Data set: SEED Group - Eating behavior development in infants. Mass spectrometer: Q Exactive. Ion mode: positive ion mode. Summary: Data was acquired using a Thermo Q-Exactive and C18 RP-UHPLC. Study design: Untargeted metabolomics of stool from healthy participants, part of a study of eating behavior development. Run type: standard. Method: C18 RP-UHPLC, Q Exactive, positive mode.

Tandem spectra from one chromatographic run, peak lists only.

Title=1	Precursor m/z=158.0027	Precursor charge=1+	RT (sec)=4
#  m/z  rel. int.
1  55.9348  4
2  78.9971  9
3  97.0075  40
4  106.9918  47
5  125.0024  100
6  128.9506  5
7  135.9452  2
8  146.9612  3

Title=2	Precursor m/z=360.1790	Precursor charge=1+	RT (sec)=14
#  m/z  rel. int.
1  84.9594  8
2  163.0754  38
3  232.9280  40
4  250.9388  23
5  296.8720  18
6  314.8810  100
7  318.9037  54
8  332.8944  39
9  333.8770  8
10  336.9151  53

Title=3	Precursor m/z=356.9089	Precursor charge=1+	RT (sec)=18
#  m/z  rel. int.
1  90.9766  100
2  220.9346  66
3  288.9212  25
4  320.8582  5

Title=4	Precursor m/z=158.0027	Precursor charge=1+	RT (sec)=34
#  m/z  rel. int.
1  55.9348  3
2  78.9971  9
3  97.0076  41
4  106.9919  45
5  112.1119  2
6  125.0024  100
7  128.9506  3

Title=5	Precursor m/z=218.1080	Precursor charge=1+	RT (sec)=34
#  m/z  rel. int.
1  84.9598  47
2  149.0120  14
3  182.9358  11
4  191.9411  42
5  192.9402  12
6  194.9434  40
7  200.1279  100
8  200.9256  19
9  200.9465  30
10  218.1082  95

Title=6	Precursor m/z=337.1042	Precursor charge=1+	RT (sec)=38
#  m/z  rel. int.
1  286.9308  8
2  290.8960  34
3  291.8968  5
4  295.9182  7
5  296.9160  6
6  308.9081  30
7  314.8809  8
8  314.9260  16
9  318.9075  9
10  337.1045  100

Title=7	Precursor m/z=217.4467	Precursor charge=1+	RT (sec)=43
#  m/z  rel. int.
1  84.9597  77
2  102.9702  14
3  120.9807  9
4  177.0071  8
5  182.9363  17
6  191.9412  74
7  194.9434  59
8  199.9965  13
9  200.1280  100
10  200.9465  43

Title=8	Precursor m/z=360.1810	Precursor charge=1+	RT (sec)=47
#  m/z  rel. int.
1  105.0336  10
2  163.0753  26
3  232.9276  28
4  250.9394  9
5  296.8700  30
6  314.8810  100
7  318.9046  60
8  320.8894  8
9  332.8930  46
10  336.9150  55

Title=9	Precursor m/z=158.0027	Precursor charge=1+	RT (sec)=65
#  m/z  rel. int.
1  55.9348  3
2  78.9971  8
3  97.0075  41
4  106.9918  43
5  125.0024  100
6  128.9506  3
7  146.9611  2

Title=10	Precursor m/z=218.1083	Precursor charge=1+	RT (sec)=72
#  m/z  rel. int.
1  84.9597  65
2  102.9701  14
3  180.9310  16
4  182.9358  21
5  191.9413  50
6  194.9433  56
7  200.1280  100
8  200.9257  30
9  200.9465  42
10  218.1085  92

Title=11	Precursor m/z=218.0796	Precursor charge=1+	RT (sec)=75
#  m/z  rel. int.
1  84.9597  66
2  102.9699  14
3  180.9311  18
4  182.9357  21
5  191.9413  58
6  194.9434  62
7  200.1279  100
8  200.9257  30
9  200.9464  33
10  218.0806  31

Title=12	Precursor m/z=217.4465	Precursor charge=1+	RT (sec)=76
#  m/z  rel. int.
1  56.9652  12
2  84.9597  85
3  102.9701  14
4  182.9358  22
5  191.9411  77
6  194.9434  63
7  199.9967  11
8  200.1279  100
9  200.9464  43
10  205.9391  13

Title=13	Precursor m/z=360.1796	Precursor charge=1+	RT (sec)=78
#  m/z  rel. int.
1  105.0333  13
2  163.0753  23
3  232.9283  23
4  250.9377  6
5  290.8962  6
6  296.8715  22
7  314.8814  100
8  318.9040  44
9  332.8923  45
10  336.9152  40

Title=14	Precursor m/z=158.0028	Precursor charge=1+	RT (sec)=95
#  m/z  rel. int.
1  55.9348  3
2  78.9971  7
3  97.0075  40
4  106.9919  42
5  125.0024  100
6  128.9506  3
7  146.9613  2

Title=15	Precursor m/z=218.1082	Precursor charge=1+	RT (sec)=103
#  m/z  rel. int.
1  84.9598  63
2  149.0122  13
3  180.9311  20
4  182.9358  20
5  191.9411  71
6  194.9436  65
7  200.1280  100
8  200.9258  39
9  200.9466  49
10  218.1083  92

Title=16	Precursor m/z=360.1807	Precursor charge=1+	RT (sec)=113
#  m/z  rel. int.
1  163.0750  29
2  204.9332  6
3  232.9281  24
4  250.9380  19
5  296.8716  20
6  314.8808  100
7  318.9032  54
8  319.9042  6
9  332.8939  55
10  336.9146  55

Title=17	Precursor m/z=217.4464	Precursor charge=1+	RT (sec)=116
#  m/z  rel. int.
1  84.9597  74
2  102.9704  13
3  161.9579  10
4  182.9362  18
5  191.9413  64
6  194.9433  48
7  199.9963  14
8  200.1280  100
9  200.9464  46
10  205.9383  9

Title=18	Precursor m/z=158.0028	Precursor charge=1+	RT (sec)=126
#  m/z  rel. int.
1  55.9348  2
2  78.9971  10
3  97.0076  42
4  106.9919  45
5  125.0024  100
6  128.9505  2

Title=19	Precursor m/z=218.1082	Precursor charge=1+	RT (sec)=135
#  m/z  rel. int.
1  84.9597  51
2  149.0123  17
3  180.9307  23
4  182.9355  14
5  191.9414  47
6  194.9437  42
7  200.1280  84
8  200.9256  23
9  200.9467  31
10  218.1085  100

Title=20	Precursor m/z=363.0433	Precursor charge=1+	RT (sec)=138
#  m/z  rel. int.
1  84.9585  7
2  180.0444  7
3  208.0394  28
4  226.0500  12
5  317.0367  8
6  335.0482  45
7  344.0536  8
8  353.0594  100
9  354.0619  9
10  363.0436  54

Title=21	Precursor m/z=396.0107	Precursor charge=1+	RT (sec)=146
#  m/z  rel. int.
1  58.9954  2
2  272.0015  7
3  290.0108  5
4  326.9890  12
5  345.0002  100
6  346.0025  5
7  363.0106  21
8  368.8873  4
9  372.9946  3
10  378.8708  7

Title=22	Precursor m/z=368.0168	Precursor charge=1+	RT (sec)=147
#  m/z  rel. int.
1  90.9771  5
2  151.1429  4
3  226.9153  4
4  232.9284  6
5  284.9961  4
6  298.9349  15
7  326.9904  17
8  330.8920  6
9  344.9998  100
10  363.0106  23

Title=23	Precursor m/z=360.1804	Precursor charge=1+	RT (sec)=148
#  m/z  rel. int.
1  105.0334  12
2  163.0753  43
3  232.9289  26
4  296.8714  23
5  314.8822  88
6  318.9044  100
7  332.8927  34
8  333.8799  8
9  336.9144  95
10  337.9129  8

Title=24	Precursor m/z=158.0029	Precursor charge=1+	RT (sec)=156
#  m/z  rel. int.
1  78.9972  9
2  97.0076  41
3  106.9919  46
4  125.0025  100

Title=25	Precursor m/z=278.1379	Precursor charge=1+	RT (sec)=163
#  m/z  rel. int.
1  84.9596  15
2  124.0867  16
3  204.0439  38
4  213.9224  35
5  228.1022  15
6  236.9487  90
7  259.9632  16
8  265.9107  15
9  274.9160  15
10  278.1379  100

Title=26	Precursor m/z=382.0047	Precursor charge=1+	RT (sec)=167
#  m/z  rel. int.
1  322.9687  3
2  340.9781  14
3  358.9887  100
4  359.9925  5
5  376.9992  19

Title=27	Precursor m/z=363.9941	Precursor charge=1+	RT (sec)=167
#  m/z  rel. int.
1  57.0703  4
2  204.9331  2
3  232.9287  10
4  250.9384  4
5  318.9036  9
6  336.9124  8
7  340.9777  14
8  346.8993  13
9  358.9888  100
10  359.9940  8

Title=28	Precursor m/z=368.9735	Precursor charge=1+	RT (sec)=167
#  m/z  rel. int.
1  109.1013  2
2  161.1324  2
3  232.9276  6
4  250.9386  4
5  318.8817  2
6  323.8747  3
7  340.9791  19
8  346.9007  6
9  358.9889  100
10  359.9926  6

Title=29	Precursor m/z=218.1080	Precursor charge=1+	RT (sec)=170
#  m/z  rel. int.
1  84.9597  42
2  105.0336  19
3  149.0123  18
4  172.9539  15
5  191.9417  19
6  194.9431  18
7  200.1280  96
8  200.9256  16
9  200.9465  17
10  218.1082  100

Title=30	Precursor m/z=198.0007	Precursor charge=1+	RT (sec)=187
#  m/z  rel. int.
1  84.9597  5
2  106.9919  8
3  125.0025  17
4  156.9743  7
5  158.0029  9
6  174.9849  100
7  175.9555  4
8  176.0130  5
9  179.9902  4
10  198.0008  36

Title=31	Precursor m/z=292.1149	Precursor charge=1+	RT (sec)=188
#  m/z  rel. int.
1  200.1066  8
2  228.1018  13
3  232.9287  7
4  233.9172  3
5  246.1125  3
6  250.9387  5
7  261.1360  4
8  264.1229  4
9  274.1429  5
10  292.1148  100

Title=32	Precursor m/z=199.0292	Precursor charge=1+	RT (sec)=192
#  m/z  rel. int.
1  84.9598  22
2  97.0076  16
3  106.9919  44
4  125.0025  100
5  158.0029  44
6  174.9849  100
7  175.9554  15
8  175.9843  11
9  176.0129  26
10  176.9805  24

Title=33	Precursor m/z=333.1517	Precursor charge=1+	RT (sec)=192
#  m/z  rel. int.
1  105.0335  13
2  135.0030  21
3  149.0597  100
4  150.0630  18
5  227.2004  19
6  236.9663  3
7  294.9311  3
8  302.8956  3
9  313.9982  3
10  333.1512  71

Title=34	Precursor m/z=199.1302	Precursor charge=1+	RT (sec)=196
#  m/z  rel. int.
1  84.9597  23
2  97.0076  17
3  106.9919  47
4  125.0025  100
5  158.0028  45
6  174.9848  32
7  175.9554  14
8  176.0131  27
9  176.9808  36
10  199.1303  39

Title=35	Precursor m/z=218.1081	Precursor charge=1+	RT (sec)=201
#  m/z  rel. int.
1  84.9597  38
2  105.0335  25
3  149.0122  20
4  172.9528  24
5  191.9408  23
6  194.9432  17
7  197.0128  14
8  200.1279  92
9  200.9257  14
10  218.1083  100

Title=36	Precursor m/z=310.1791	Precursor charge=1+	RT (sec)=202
#  m/z  rel. int.
1  58.0656  38
2  191.0854  9
3  205.1010  14
4  238.0863  8
5  258.9369  19
6  268.9211  21
7  282.0759  9
8  286.9317  100
9  287.9328  8
10  310.1794  92

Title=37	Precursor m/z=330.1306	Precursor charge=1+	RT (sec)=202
#  m/z  rel. int.
1  84.9597  5
2  90.9768  10
3  220.9355  5
4  232.9283  3
5  293.8905  4
6  302.8942  18
7  311.9431  4
8  316.0808  6
9  316.8911  5
10  330.1310  100

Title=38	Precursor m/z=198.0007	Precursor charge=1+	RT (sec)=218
#  m/z  rel. int.
1  84.9597  5
2  106.9918  11
3  125.0024  24
4  156.9743  8
5  158.0028  12
6  174.9848  100
7  175.9553  4
8  176.0127  6
9  179.9902  4
10  198.0007  38

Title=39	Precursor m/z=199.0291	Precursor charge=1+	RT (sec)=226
#  m/z  rel. int.
1  84.9597  16
2  97.0075  15
3  106.9919  41
4  125.0024  100
5  158.0028  48
6  174.9848  63
7  175.9553  11
8  175.9841  7
9  176.0131  25
10  176.9804  17

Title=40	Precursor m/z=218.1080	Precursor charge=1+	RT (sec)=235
#  m/z  rel. int.
1  56.9652  31
2  84.9598  35
3  105.0335  31
4  149.0122  20
5  172.9532  37
6  180.9313  14
7  199.9968  16
8  200.1280  98
9  200.9258  14
10  218.1089  100

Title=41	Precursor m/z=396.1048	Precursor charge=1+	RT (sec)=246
#  m/z  rel. int.
1  102.1325  4
2  194.9867  4
3  204.0312  4
4  220.0281  5
5  290.8953  5
6  350.8728  10
7  367.8690  6
8  368.8797  42
9  378.8702  40
10  396.1046  100

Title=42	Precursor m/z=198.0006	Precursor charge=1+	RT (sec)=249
#  m/z  rel. int.
1  84.9597  8
2  97.0076  6
3  106.9919  17
4  125.0025  40
5  156.9743  6
6  158.0028  21
7  174.9848  100
8  175.9554  6
9  176.0131  12
10  198.0007  38

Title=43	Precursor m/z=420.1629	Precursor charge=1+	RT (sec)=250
#  m/z  rel. int.
1  90.9767  17
2  159.8307  7
3  189.9934  7
4  216.0990  14
5  258.3143  7
6  259.2903  7
7  350.8838  11
8  378.8730  40
9  396.8882  12
10  420.1632  100

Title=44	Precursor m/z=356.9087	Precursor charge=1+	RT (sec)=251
#  m/z  rel. int.
1  73.0288  3
2  84.0348  2
3  89.0598  3
4  90.9766  100
5  121.1011  2
6  220.9347  54
7  288.9225  22
8  318.8786  3
9  320.8592  6
10  339.8693  3

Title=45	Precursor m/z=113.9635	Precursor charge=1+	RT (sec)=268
#  m/z  rel. int.
1  62.0240  4
2  70.0290  3
3  71.0293  100
4  72.9373  8
5  80.0345  20
6  81.0144  2
7  84.9597  4
8  90.9476  4
9  100.0241  4

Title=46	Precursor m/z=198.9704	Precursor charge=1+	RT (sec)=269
#  m/z  rel. int.
1  84.9597  17
2  97.0076  16
3  106.9919  44
4  125.0024  100
5  158.0028  46
6  174.9849  44
7  175.9554  11
8  176.0130  27
9  176.9805  11
10  184.9605  8

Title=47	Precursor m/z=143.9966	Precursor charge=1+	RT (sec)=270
#  m/z  rel. int.
1  56.9652  10
2  70.0128  9
3  79.0180  56
4  84.9597  100
5  88.0231  25
6  102.9702  23
7  120.0235  11
8  120.9807  9
9  121.9660  5
10  122.0191  8

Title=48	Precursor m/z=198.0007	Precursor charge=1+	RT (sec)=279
#  m/z  rel. int.
1  84.9598  10
2  97.0076  9
3  106.9919  25
4  125.0025  55
5  156.9744  8
6  158.0029  27
7  174.9849  100
8  175.9555  8
9  176.0133  16
10  198.0008  41

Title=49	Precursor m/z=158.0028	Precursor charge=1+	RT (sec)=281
#  m/z  rel. int.
1  78.9971  7
2  84.9597  3
3  97.0076  41
4  102.0913  7
5  106.9919  40
6  112.1120  2
7  125.0024  100

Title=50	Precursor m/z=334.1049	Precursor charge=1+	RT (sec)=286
#  m/z  rel. int.
1  90.9764  11
2  149.0594  9
3  150.0629  7
4  227.2009  7
5  228.2032  2
6  264.7498  2
7  288.1234  10
8  288.8903  2
9  290.8966  2
10  334.1044  100

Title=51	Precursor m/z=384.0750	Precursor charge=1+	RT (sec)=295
#  m/z  rel. int.
1  268.0970  5
2  292.0862  5
3  296.8722  8
4  314.8815  34
5  316.0845  21
6  328.0851  18
7  332.8936  15
8  334.0961  8
9  346.0963  14
10  384.0755  100

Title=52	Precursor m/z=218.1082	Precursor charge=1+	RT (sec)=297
#  m/z  rel. int.
1  84.9597  28
2  105.0335  54
3  149.0119  18
4  172.9533  35
5  191.9414  12
6  197.0117  16
7  199.9964  7
8  200.1279  79
9  208.9259  7
10  218.1082  100

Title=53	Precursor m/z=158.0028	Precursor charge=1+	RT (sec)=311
#  m/z  rel. int.
1  78.9971  7
2  84.9597  4
3  90.9765  3
4  97.0075  41
5  102.0912  4
6  106.9918  41
7  112.1120  4
8  125.0024  100

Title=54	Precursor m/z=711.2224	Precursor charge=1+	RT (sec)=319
#  m/z  rel. int.
1  316.0852  12
2  328.0854  2
3  334.0958  4
4  370.0598  5
5  398.0911  100
6  399.0944  9
7  416.1015  27
8  417.1043  2

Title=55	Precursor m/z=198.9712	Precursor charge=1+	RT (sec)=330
#  m/z  rel. int.
1  74.0967  6
2  84.9597  20
3  97.0075  15
4  106.9919  45
5  125.0024  100
6  158.0028  52
7  174.9849  20
8  175.9553  10
9  176.0128  24
10  176.9811  8

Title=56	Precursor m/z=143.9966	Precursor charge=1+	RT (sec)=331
#  m/z  rel. int.
1  56.9652  13
2  70.0128  17
3  79.0180  100
4  84.9597  61
5  88.0231  40
6  98.0964  5
7  102.9702  14
8  120.9807  6
9  121.9660  14
10  122.0191  5

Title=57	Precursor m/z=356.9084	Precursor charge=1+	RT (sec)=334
#  m/z  rel. int.
1  90.9767  100
2  216.9798  3
3  220.9347  68
4  227.1291  3
5  288.9214  28
6  310.9017  5
7  320.8591  9

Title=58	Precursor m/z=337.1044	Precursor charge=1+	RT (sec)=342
#  m/z  rel. int.
1  214.9164  1
2  232.9284  5
3  250.9352  4
4  290.8964  12
5  291.8941  1
6  308.0855  1
7  308.9067  11
8  314.8787  3
9  314.9231  3
10  337.1015  100

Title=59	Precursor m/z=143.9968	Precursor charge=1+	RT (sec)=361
#  m/z  rel. int.
1  56.9652  13
2  70.0129  17
3  79.0180  100
4  84.9598  39
5  88.0232  43
6  98.0964  4
7  102.9702  9
8  120.9808  4
9  121.9661  15
10  122.0192  3

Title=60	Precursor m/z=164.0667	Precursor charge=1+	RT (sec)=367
#  m/z  rel. int.
1  82.0139  10
2  84.9598  10
3  100.0243  100
4  101.0253  6
5  105.0336  15
6  113.9636  15
7  118.0348  35
8  121.0648  9
9  131.9742  9
10  140.0295  8

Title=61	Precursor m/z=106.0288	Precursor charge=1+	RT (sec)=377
#  m/z  rel. int.
1  56.9653  16
2  64.9276  7
3  64.9551  100
4  74.0077  3
5  75.0098  3
6  83.0130  37
7  84.0151  18
8  84.9595  3
9  92.0181  23
10  93.0202  6

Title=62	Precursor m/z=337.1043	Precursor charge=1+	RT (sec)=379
#  m/z  rel. int.
1  90.9764  2
2  158.0865  1
3  232.9278  10
4  250.9360  7
5  290.8961  27
6  308.9070  19
7  309.9042  3
8  314.8799  2
9  332.8902  2
10  337.1021  100

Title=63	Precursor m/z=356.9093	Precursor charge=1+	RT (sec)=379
#  m/z  rel. int.
1  73.0288  2
2  90.9767  100
3  220.9125  3
4  220.9347  74
5  288.9222  25
6  320.8597  7

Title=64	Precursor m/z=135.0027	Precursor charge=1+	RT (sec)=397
#  m/z  rel. int.
1  56.9653  9
2  71.0294  76
3  80.0345  20
4  83.0378  9
5  84.9598  100
6  91.0228  3
7  102.9702  19
8  105.0699  16
9  120.9806  12
10  125.9859  3

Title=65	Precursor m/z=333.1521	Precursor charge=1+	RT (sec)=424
#  m/z  rel. int.
1  105.0336  8
2  126.8968  4
3  135.0027  31
4  149.0598  100
5  150.0632  20
6  227.2006  35
7  333.1521  82

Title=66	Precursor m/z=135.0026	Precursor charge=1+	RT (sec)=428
#  m/z  rel. int.
1  62.0241  4
2  71.0294  100
3  72.0282  3
4  80.0345  21
5  83.0378  19
6  84.9598  37
7  86.0965  3
8  91.0541  3
9  102.9703  5
10  105.0698  16

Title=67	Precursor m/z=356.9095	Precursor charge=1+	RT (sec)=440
#  m/z  rel. int.
1  90.9767  100
2  220.9348  58
3  288.9214  25
4  320.8604  9

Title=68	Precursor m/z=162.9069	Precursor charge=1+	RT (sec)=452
#  m/z  rel. int.
1  53.0389  4
2  56.9651  6
3  72.9378  5
4  84.9599  9
5  100.0243  9
6  105.0335  100
7  113.9635  10
8  131.9740  7
9  132.1374  5

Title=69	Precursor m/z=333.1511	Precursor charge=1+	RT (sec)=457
#  m/z  rel. int.
1  88.0822  3
2  105.0333  4
3  129.9872  8
4  135.0025  16
5  149.0598  90
6  150.0630  19
7  227.2006  14
8  303.9009  4
9  333.1510  100

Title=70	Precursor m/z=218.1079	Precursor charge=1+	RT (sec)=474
#  m/z  rel. int.
1  72.0811  7
2  75.8965  6
3  81.0333  7
4  82.0661  7
5  82.9450  100
6  90.9766  16
7  111.0397  6
8  148.0354  7
9  200.1279  68
10  218.1090  100

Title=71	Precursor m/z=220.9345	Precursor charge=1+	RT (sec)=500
#  m/z  rel. int.
1  75.9193  3
2  80.9478  13
3  90.9766  100
4  107.0502  3
5  134.0962  3
6  198.9781  3

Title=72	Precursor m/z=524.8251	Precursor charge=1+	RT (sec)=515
#  m/z  rel. int.
1  86.0468  6
2  171.2189  7
3  184.8891  100
4  252.8750  73
5  320.8631  35

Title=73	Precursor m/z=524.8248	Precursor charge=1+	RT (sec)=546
#  m/z  rel. int.
1  115.8950  6
2  137.9495  6
3  184.8889  100
4  194.9876  7
5  252.8759  86
6  271.0692  6
7  320.8628  49
8  334.9019  6

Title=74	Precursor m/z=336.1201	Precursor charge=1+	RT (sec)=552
#  m/z  rel. int.
1  81.9541  4
2  90.9765  71
3  113.0305  5
4  158.9638  51
5  200.8623  10
6  226.9518  23
7  336.1193  100

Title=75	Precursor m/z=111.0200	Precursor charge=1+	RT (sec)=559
#  m/z  rel. int.
1  56.0501  4
2  70.0654  29
3  72.9374  6
4  83.0490  4
5  87.0041  100
6  88.0043  52
7  89.0019  9
8  96.0093  8
9  97.0095  42

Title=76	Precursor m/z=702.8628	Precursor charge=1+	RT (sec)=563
#  m/z  rel. int.
1  59.0496  9
2  90.9765  49
3  97.1159  5
4  158.9639  64
5  226.9515  100
6  362.9281  6
7  468.2820  6
8  494.8056  6
9  587.5557  6
10  669.4879  6
